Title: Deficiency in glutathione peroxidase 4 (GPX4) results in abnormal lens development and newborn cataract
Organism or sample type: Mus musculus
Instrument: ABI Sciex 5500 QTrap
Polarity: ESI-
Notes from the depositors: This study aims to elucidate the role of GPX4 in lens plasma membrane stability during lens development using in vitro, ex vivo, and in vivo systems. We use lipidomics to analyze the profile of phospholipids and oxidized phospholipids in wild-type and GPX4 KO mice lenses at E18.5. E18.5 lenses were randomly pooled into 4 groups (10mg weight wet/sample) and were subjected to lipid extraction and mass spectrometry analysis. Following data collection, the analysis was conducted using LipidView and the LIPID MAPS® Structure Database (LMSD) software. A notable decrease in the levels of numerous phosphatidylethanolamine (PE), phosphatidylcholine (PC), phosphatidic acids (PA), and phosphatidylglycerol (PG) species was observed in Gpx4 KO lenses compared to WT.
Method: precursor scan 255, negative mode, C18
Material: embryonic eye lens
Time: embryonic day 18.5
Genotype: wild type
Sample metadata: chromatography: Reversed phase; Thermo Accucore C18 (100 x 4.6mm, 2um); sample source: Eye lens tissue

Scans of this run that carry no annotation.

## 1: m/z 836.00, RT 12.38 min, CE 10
363.10(1000);
361.09(732);
362.13(699);
364.11(526);
465.18(397);
507.22(252);
461.22(169);
303.23(156);
589.90(152);
567.85(149);
511.89(122);
387.25(119);
362.62(113);
795.78(113);
365.19(109);
377.05(109);
519.85(109);
343.14(106);
439.22(99);
347.25(89);
700.45(89);
507.92(86);
374.96(83);
361.50(79);
400.00(79);
591.90(79);
801.72(79);
737.85(70)

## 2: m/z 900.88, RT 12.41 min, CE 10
367.32(1000);
900.60(805);
854.33(482);
840.83(232);
630.18(193);
855.37(164);
365.34(147);
522.90(136);
552.88(136);
656.88(136);
525.29(113);
636.85(108);
582.88(102);
856.65(102);
394.93(99);
516.95(99);
418.96(96);
612.95(96);
696.87(96);
780.83(96);
576.95(91);
414.95(88);
281.20(85);
584.86(85);
596.91(85);
760.93(85);
304.96(82);
456.90(79)

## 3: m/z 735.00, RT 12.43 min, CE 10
734.90(1000);
634.83(591);
420.93(534);
570.96(523);
409.26(511);
486.83(500);
574.93(500);
654.94(489);
382.82(477);
351.02(466);
534.94(455);
435.06(398);
614.87(387);
418.91(364);
466.93(352);
508.99(352);
490.88(341);
554.86(341);
714.97(318);
674.95(307);
510.97(284);
365.05(273);
390.95(273);
438.85(273);
439.90(273);
566.96(261);
594.97(261);
530.97(250)

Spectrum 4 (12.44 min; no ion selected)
716.79(1000);
700.83(201);
690.63(117);
767.15(43);
641.68(22);
674.54(21);
776.95(21);
802.86(14);
743.31(12);
750.94(11);
583.73(10)

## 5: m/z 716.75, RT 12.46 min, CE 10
281.22(1000);
255.25(573);
716.35(419);
253.22(177);
281.73(158);
452.11(100);
255.54(85);
480.95(81);
452.27(50);
478.20(46);
434.20(31);
716.93(19);
283.26(12)

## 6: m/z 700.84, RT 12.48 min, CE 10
281.24(1000);
436.18(472);
255.21(289);
418.17(131);
282.24(107);
253.23(100);
462.20(93);
401.14(36);
444.17(35);
463.23(33);
464.20(25);
385.31(24);
620.94(19);
196.09(14);
375.15(14);
437.05(14);
281.80(13)

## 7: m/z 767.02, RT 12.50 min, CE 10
303.29(1000);
283.29(576);
304.24(432);
301.25(300);
259.21(204);
284.26(128);
481.22(100);
645.87(88);
480.20(68);
706.90(60);
382.90(48);
255.24(24);
438.86(24);
303.64(20);
331.33(20);
331.62(20);
434.88(20);
462.96(20);
524.91(20);
686.81(20);
260.20(16);
707.79(12)

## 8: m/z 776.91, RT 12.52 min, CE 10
331.25(1000);
462.20(384);
329.26(169);
466.17(116);
464.24(111);
357.25(104);
332.26(93);
452.35(92);
331.74(70);
436.20(70);
446.23(67);
451.48(62);
313.25(54);
444.17(51);
403.21(35);
405.23(34);
327.23(29);
448.33(27);
462.55(23);
256.23(17);
344.03(17);
465.26(17);
401.12(16);
776.79(16);
490.15(15);
332.94(13);
716.36(13);
358.24(12)

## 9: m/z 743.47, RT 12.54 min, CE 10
282.24(1000);
281.27(855);
743.38(499);
479.20(246);
478.20(149);
280.25(68);
697.59(38);
279.23(35);
461.18(25);
282.95(23);
195.96(20);
140.03(15);
281.65(15);
281.80(10)

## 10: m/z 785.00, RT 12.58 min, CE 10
704.87(1000);
784.83(981);
600.94(598);
764.89(580);
554.96(570);
520.89(561);
744.90(486);
396.94(477);
580.88(477);
442.99(439);
494.88(411);
536.91(411);
496.96(402);
387.05(393);
392.89(393);
488.90(393);
556.87(383);
724.82(383);
299.05(374);
372.98(374);
785.35(374);
318.96(355);
502.95(355);
552.90(355);
576.92(355);
616.92(355);
578.92(346);
344.90(336)

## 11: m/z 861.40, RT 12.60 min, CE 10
861.68(1000);
815.65(838);
760.96(810);
297.19(714);
531.18(590);
403.00(524);
452.94(428);
360.95(371);
656.96(371);
800.79(333);
329.27(305);
414.92(295);
596.88(295);
411.11(286);
825.53(286);
552.93(276);
568.89(267);
503.84(257);
343.00(238);
408.96(229);
506.84(229);
548.97(229);
693.08(229);
462.90(219);
556.93(219);
840.96(219);
634.89(209);
473.01(200)

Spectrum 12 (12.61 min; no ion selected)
716.84(1000);
700.97(900);
690.81(123);
674.89(68);
804.93(52);
777.53(49);
744.64(37);
768.23(28);
793.80(15);
763.47(11)

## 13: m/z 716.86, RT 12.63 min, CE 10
281.20(1000);
255.21(486);
452.19(329);
717.07(243);
478.18(207);
282.16(86);
454.93(43);
716.86(43);
716.67(36);
253.19(29);
510.85(29)

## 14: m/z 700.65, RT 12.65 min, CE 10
281.23(1000);
436.20(474);
255.25(449);
700.39(263);
418.21(183);
375.15(112);
462.20(112);
253.26(103);
444.38(27);
464.23(27);
282.09(19);
700.90(19);
463.38(15);
281.78(13);
436.85(11)

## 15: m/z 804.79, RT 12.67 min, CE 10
744.34(1000);
479.39(659);
281.26(406);
255.23(390);
506.28(317);
480.28(187);
462.19(163);
359.26(154);
391.09(65);
383.01(49);
418.87(49);
359.51(41)

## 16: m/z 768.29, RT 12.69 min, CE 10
305.23(1000);
307.28(294);
436.20(155);
303.23(147);
333.25(117);
283.24(97);
768.31(89);
304.24(76);
700.39(76);
481.22(58);
480.19(53);
281.24(45);
418.24(45);
255.24(44);
462.20(44);
306.04(29);
309.13(23);
722.53(23);
302.19(19);
503.87(19);
449.02(16);
422.29(15);
309.33(11)

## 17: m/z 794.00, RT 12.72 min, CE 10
331.24(1000);
794.39(131);
333.25(116);
466.21(109);
465.12(99);
480.20(84);
255.24(82);
283.27(78);
331.77(54);
462.21(54);
281.28(51);
309.29(50);
521.85(49);
726.39(43);
505.96(41);
311.26(38);
287.30(37);
459.05(35);
673.80(35);
744.41(35);
361.38(31);
444.23(31);
476.75(31);
508.75(31);
773.84(31);
313.23(29);
793.90(29);
329.18(28)

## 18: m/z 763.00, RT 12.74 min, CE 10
716.45(1000);
717.44(566);
406.23(178);
407.22(173);
405.26(150);
762.72(142);
388.17(141);
387.21(103);
454.90(79);
702.93(79);
441.05(68);
599.03(68);
414.95(65);
538.90(61);
558.92(59);
642.88(58);
486.81(56);
578.87(54);
478.90(47);
494.89(47);
517.04(47);
542.95(43);
378.92(41);
389.26(41);
457.05(40);
636.91(40);
722.85(40);
466.88(36)

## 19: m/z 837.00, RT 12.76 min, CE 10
331.02(1000);
836.85(839);
572.97(758);
670.90(645);
544.98(548);
592.84(548);
303.24(516);
548.86(484);
580.85(484);
628.97(484);
484.96(468);
584.91(468);
757.04(468);
306.95(452);
333.04(403);
465.20(387);
494.90(387);
350.91(371);
524.90(371);
408.94(355);
632.90(355);
676.91(355);
366.95(339);
528.90(339);
504.87(323);
530.98(323);
463.00(290);
508.15(290)

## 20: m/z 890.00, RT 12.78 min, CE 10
889.73(1000);
843.66(453);
585.93(402);
554.96(325);
473.01(291);
523.88(248);
665.86(248);
470.09(239);
605.95(239);
770.07(231);
564.94(222);
581.92(222);
501.89(214);
514.92(214);
789.90(214);
323.00(205);
481.91(205);
492.23(205);
871.88(205);
522.22(188);
621.85(179);
461.89(171);
769.84(171);
809.89(171);
829.90(171);
849.83(171);
457.77(162);
331.05(154)

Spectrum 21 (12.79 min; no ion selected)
717.41(1000);
701.29(946);
804.97(589);
778.83(417);
744.79(156);
674.82(120);
690.73(93);
767.43(74);
795.02(54);
358.92(49);
464.18(22);
406.09(16);
751.00(16);
387.00(15);
829.64(11)

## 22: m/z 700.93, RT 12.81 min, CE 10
281.21(1000);
436.20(770);
255.20(240);
418.24(220);
437.20(161);
462.21(161);
281.62(94);
196.00(89);
375.16(77);
444.23(77);
464.25(59);
616.95(52);
463.35(45);
282.25(37);
463.17(37);
358.87(35);
428.94(35);
464.86(35);
700.59(35);
419.16(32);
355.96(25);
544.98(25);
401.20(20);
532.93(17);
403.02(15);
456.86(15);
392.98(12)

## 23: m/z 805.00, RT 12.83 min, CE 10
745.46(1000);
255.25(898);
281.21(833);
744.40(435);
506.23(246);
480.14(232);
313.00(217);
744.62(138);
580.95(130);
745.02(130);
507.19(116);
379.06(109);
481.26(109);
684.78(101);
256.22(80);
508.91(65);
282.20(58);
560.83(58);
314.39(51);
430.92(43);
464.16(43);
514.82(43);
313.32(36);
500.98(36);
804.83(36);
281.65(29);
359.23(29);
462.11(29)

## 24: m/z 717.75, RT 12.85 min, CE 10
717.51(1000);
281.21(556);
255.22(447);
282.23(447);
256.21(141);
453.10(134);
253.23(99);
479.24(85);
478.05(70);
254.30(42);
387.20(42);
435.23(42);
452.21(32);
537.85(32);
637.86(28);
473.86(18);
509.95(14);
554.00(14);
284.26(11);
453.30(11);
255.82(7)

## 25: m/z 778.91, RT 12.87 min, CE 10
255.22(1000);
331.24(396);
718.42(391);
333.30(169);
480.18(137);
464.21(87);
462.27(82);
442.94(79);
574.87(73);
359.28(67);
315.37(58);
778.95(52);
446.27(47);
227.19(38);
329.32(29);
543.15(26);
468.94(23);
481.24(23);
554.90(23);
366.91(20);
516.88(20);
448.33(17);
464.43(17);
654.92(17);
480.36(15);
719.37(15);
287.23(12)

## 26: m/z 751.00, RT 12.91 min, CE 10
331.34(1000);
650.95(841);
303.21(753);
436.17(638);
464.20(580);
751.00(507);
558.84(435);
566.90(435);
590.95(391);
581.95(304);
403.25(290);
446.20(290);
304.21(261);
670.99(261);
465.34(232);
255.04(217);
332.33(217);
542.95(217);
546.93(217);
710.91(217);
426.99(174);
462.38(174);
550.89(174);
447.28(159);
353.05(130);
466.90(130);
419.21(116);
504.91(116)

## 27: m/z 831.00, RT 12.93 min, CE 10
281.21(1000);
771.38(575);
770.39(553);
506.20(500);
507.26(240);
566.90(127);
282.17(105);
488.23(93);
830.72(78);
308.90(68);
565.00(60);
687.60(60);
334.96(55);
380.92(55);
580.85(52);
626.85(50);
281.66(45);
504.80(45);
542.89(45);
650.95(45);
307.21(43);
373.06(38);
560.87(35);
408.93(33);
730.92(33);
444.94(30);
586.96(30);
622.90(30)

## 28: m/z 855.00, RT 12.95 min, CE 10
303.23(1000);
305.28(338);
795.39(292);
331.22(285);
304.24(232);
794.47(180);
503.22(137);
332.17(127);
714.95(106);
283.20(88);
303.60(85);
508.25(85);
588.99(77);
452.15(74);
480.25(74);
550.95(74);
255.23(63);
854.76(63);
592.89(60);
674.86(56);
606.94(53);
794.87(53);
306.29(49);
343.02(49);
508.53(49);
570.90(46);
478.94(42);
546.95(42)

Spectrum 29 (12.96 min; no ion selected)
804.87(1000);
778.81(795);
701.17(751);
717.39(588);
744.95(292);
674.93(74);
691.21(63);
769.15(60);
825.00(40);
794.92(37);
359.05(20);
790.83(17);
751.06(16);
851.05(14);
322.55(13);
764.75(12);
814.60(10);
837.71(10)

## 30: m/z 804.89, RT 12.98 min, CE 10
744.42(1000);
255.24(807);
281.22(605);
480.23(404);
506.24(259);
745.39(184);
309.35(79);
481.06(35);
507.17(35);
488.19(31);
462.25(18)
